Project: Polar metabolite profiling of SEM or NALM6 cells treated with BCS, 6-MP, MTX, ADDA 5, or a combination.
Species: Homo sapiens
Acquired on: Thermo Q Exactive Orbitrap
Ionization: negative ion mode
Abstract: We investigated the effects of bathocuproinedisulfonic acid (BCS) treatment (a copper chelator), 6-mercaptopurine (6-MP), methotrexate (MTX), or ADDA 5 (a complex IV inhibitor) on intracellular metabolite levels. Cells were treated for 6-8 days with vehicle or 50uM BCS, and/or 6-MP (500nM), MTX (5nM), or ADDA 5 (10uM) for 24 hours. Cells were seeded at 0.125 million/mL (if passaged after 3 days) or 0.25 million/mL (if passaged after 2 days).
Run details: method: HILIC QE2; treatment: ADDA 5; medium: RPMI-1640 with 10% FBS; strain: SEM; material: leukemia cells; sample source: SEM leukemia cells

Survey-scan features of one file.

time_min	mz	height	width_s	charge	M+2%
10.72	395.063	1.5e5	12	-	-
10.74	578.960	2.1e6	22	1	13
10.74	379.965	4.2e5	21	-	-
10.76	392.016	9.6e5	22	-	-
10.76	376.021	4.8e5	12	-	-
10.76	378.021	2.5e5	12	-	-
10.77	161.047	1.2e6	15	-	-
10.77	361.022	9.3e5	11	1	-
10.77	182.010	5.7e5	22	-	-
10.77	335.976	5.0e5	24	-	-
10.77	292.067	2.4e5	19	-	-
10.77	360.026	2.2e5	6	-	-
10.77	321.027	1.9e5	21	-	-
10.77	203.001	1.4e5	12	-	-
10.77	291.017	1.3e5	12	-	-
10.79	333.027	3.1e5	10	-	-
10.79	377.017	2.1e6	12	-	-
10.79	362.005	7.2e5	10	-	-
10.79	394.031	6.4e5	12	-	-
10.79	76.970	3.8e5	153	-	-
10.79	125.026	2.7e5	18	-	-
10.79	348.026	2.6e5	11	-	-
10.79	365.054	2.5e5	9	-	-
10.79	318.015	2.5e5	7	-	-
10.79	453.089	2.5e5	20	-	-
10.79	369.031	2.2e5	12	-	-
10.79	407.009	1.6e5	15	-	-
10.79	337.041	1.3e5	19	-	-
10.81	349.022	8.7e5	14	1	-
10.81	319.012	8.5e5	9	1	-
10.81	247.027	1.3e5	12	-	-
10.82	243.062	1.6e6	12	1	-
10.82	346.062	3.1e5	12	1	-
10.82	183.042	2.6e5	22	-	-
10.82	445.053	2.0e5	11	-	-
10.82	529.142	1.6e5	25	1	-
10.83	242.055	3.4e5	12	-	-
10.84	350.073	3.3e5	18	1	-
10.84	155.001	3.3e5	33	-	-
10.84	198.987	3.0e5	15	-	-
10.84	121.042	2.9e5	21	-	-
10.84	139.053	2.3e5	18	-	-
10.84	295.055	2.2e5	9	-	-
10.84	229.987	1.9e5	3	-	-
10.84	193.036	1.7e5	15	-	-
10.84	283.057	1.7e5	13	-	-
10.84	182.034	1.7e5	13	-	-
10.84	255.062	1.5e5	17	-	-
10.84	359.007	1.3e5	13	-	-
10.86	356.063	2.3e5	13	1	-
10.86	192.052	1.4e6	10	1	-
10.86	96.970	1.3e6	49	-	-
10.86	236.042	2.3e5	10	-	-
10.86	168.992	1.7e5	13	-	-
10.86	367.040	1.5e5	12	-	-
10.86	229.036	1.3e5	25	-	-
10.89	465.088	1.3e6	13	1	5
10.89	365.036	4.1e5	12	1	-
10.89	213.052	3.0e5	19	-	-
10.89	276.987	2.4e5	3	-	-
10.89	322.078	2.3e5	25	1	-
10.89	364.991	2.3e5	3	-	-
10.89	290.099	2.2e5	22	-	-
10.89	166.055	1.6e5	43	-	-
10.89	123.058	1.5e5	28	-	-
10.89	714.112	1.4e5	22	-	-
10.91	88.988	6.4e5	25	-	-
10.91	78.959	3.0e5	18	-	-
10.91	289.033	2.9e5	16	-	-
10.91	218.031	1.8e5	12	-	-
10.91	109.042	1.7e5	93	-	-
10.94	266.088	8.6e5	13	1	-
10.94	338.073	6.8e5	13	1	-
10.94	170.995	6.8e5	13	-	-
10.94	118.016	3.2e5	18	-	-
10.94	74.025	2.5e5	18	-	-
10.94	257.042	2.0e5	12	-	-
10.94	206.031	1.9e5	22	-	-
10.94	553.079	1.5e5	20	-	-
10.94	263.052	1.3e5	12	-	-
10.96	452.049	1.5e5	12	1	-
10.96	389.017	3.3e5	7	-	-
10.96	149.010	1.9e5	13	-	-
10.96	146.011	1.8e5	10	-	-
10.96	426.982	1.7e5	10	-	-
10.96	537.054	1.3e5	9	-	-
10.96	305.062	1.3e5	21	-	-
10.98	394.016	4.7e5	22	-	-
10.98	237.025	2.1e5	19	-	-
10.99	123.010	1.3e5	37	-	-
11.01	602.987	1.6e6	3	-	-
11.01	391.033	1.3e6	3	1	-
11.01	276.987	1.3e6	3	-	-
11.01	260.993	1.2e6	3	-	-
11.01	229.987	1.1e6	3	-	-
11.01	364.991	8.7e5	3	-	-
11.01	426.937	5.4e5	3	-	-
11.01	503.055	5.4e5	3	-	-
11.01	276.072	3.5e5	3	-	-
11.01	390.037	3.4e5	3	-	-
11.01	319.078	3.2e5	3	-	-
11.01	381.048	2.9e5	3	-	-
11.01	350.976	2.6e5	3	-	-
11.01	275.013	2.2e5	3	-	-
11.01	606.075	1.9e5	6	-	-
11.01	275.088	1.7e5	6	-	-
11.01	247.094	1.3e5	4	-	-
11.01	409.044	3.5e5	4	-	-
11.01	207.004	2.0e5	7	-	-
11.01	440.998	1.8e5	18	-	-
11.01	361.041	1.5e5	15	-	-
11.03	366.087	3.5e5	13	-	-
11.03	459.001	3.1e5	9	-	-
11.04	199.171	1.9e5	498	-	-
11.04	573.106	1.7e5	14	-	-
11.04	306.083	1.5e5	15	-	-
11.04	156.014	1.4e5	36	-	-
11.06	332.062	1.1e6	15	1	-
11.06	134.989	1.0e6	7	-	-
11.06	135.022	3.3e5	7	-	-
11.06	416.040	2.3e5	16	-	-
11.06	273.025	2.3e5	19	-	-
11.06	738.984	1.9e5	9	-	-
11.06	439.984	1.7e5	14	-	-
11.06	357.047	1.2e5	6	-	-
11.08	391.033	5.2e5	3	-	-
11.08	423.047	3.1e5	18	1	-
11.08	311.062	1.4e5	16	-	-
11.08	582.076	1.3e5	16	-	-
11.09	437.019	1.8e6	28	-	-
11.09	138.987	1.7e6	4	-	-
11.09	89.024	1.4e6	25	-	-
11.09	602.987	1.3e6	6	-	-
11.09	152.990	1.2e6	6	-	-
11.09	229.987	9.8e5	3	-	-
11.09	228.997	9.1e5	40	-	-
11.09	276.987	8.1e5	4	-	-
11.09	260.993	8.0e5	5	-	-
11.09	157.013	7.1e5	40	-	-
11.09	264.473	6.8e5	13	2	-
11.09	364.991	5.8e5	3	-	-
11.09	457.995	5.6e5	13	-	-
11.09	278.056	3.0e5	13	-	-
11.09	281.463	1.8e5	13	-	-
11.09	563.935	1.3e5	16	1	65
11.11	647.006	8.4e5	11	1	-
11.11	306.052	3.0e5	13	-	-
11.11	117.021	1.6e6	18	-	-
11.11	438.982	1.3e6	12	-	-
11.11	88.988	1.3e6	12	-	-
11.11	351.038	1.3e6	43	-	-
11.11	392.903	1.2e6	15	-	-
11.11	279.053	7.7e5	37	-	-
11.11	367.486	7.5e5	11	2	-
11.11	78.959	6.9e5	15	-	-
11.11	282.020	4.5e5	11	2	-
11.11	545.968	3.9e5	16	1	18
11.11	208.047	3.1e5	12	-	-
11.11	516.973	2.4e5	6	2	-
11.11	423.255	1.9e5	15	-	-
11.11	331.494	1.9e5	9	-	-
11.11	458.040	1.7e5	15	-	-
11.11	171.140	1.7e5	420	-	-
11.11	447.992	1.5e5	13	-	-
11.11	171.031	1.4e5	46	-	-
11.11	116.037	1.4e5	98	-	-
11.11	422.798	1.3e5	4	-	-
11.13	350.042	3.8e5	40	-	-
11.13	426.937	2.8e5	6	-	-
11.13	437.006	1.4e5	19	-	-
11.13	581.093	1.3e5	5	-	-
11.14	415.037	1.6e6	23	-	-
11.14	134.049	1.4e6	16	-	-
11.14	427.025	3.8e5	6	-	-
11.14	207.025	3.1e5	6	-	-
11.14	207.007	2.6e5	13	-	-
11.14	587.980	1.5e5	18	-	-
11.14	944.007	1.5e5	6	-	-
11.15	393.905	2.1e5	13	-	-
11.16	534.970	6.2e5	14	1	-
11.16	71.014	4.2e5	6	-	-
11.16	158.926	1.8e5	16	-	-
11.16	207.094	1.7e5	12	-	-
11.16	308.051	1.4e5	18	-	-
11.18	363.068	1.9e6	25	1	-
11.18	88.988	1.2e6	28	-	-
11.18	422.993	5.1e5	24	1	-
11.18	100.040	5.1e5	99	-	-
11.18	281.051	2.0e5	13	-	-
11.18	228.984	1.5e5	18	-	-
11.18	571.091	1.5e5	24	-	-
11.18	260.860	1.4e5	9	-	-
11.21	135.037	1.9e6	21	-	-
11.21	303.036	2.8e5	19	-	-
11.21	266.052	2.8e5	12	-	-
11.21	176.021	2.3e5	10	-	-
11.21	105.758	1.6e5	26	-	-
11.23	402.995	5.6e5	16	-	-
11.23	346.056	1.7e5	19	-	-
11.23	379.033	1.2e6	28	1	-
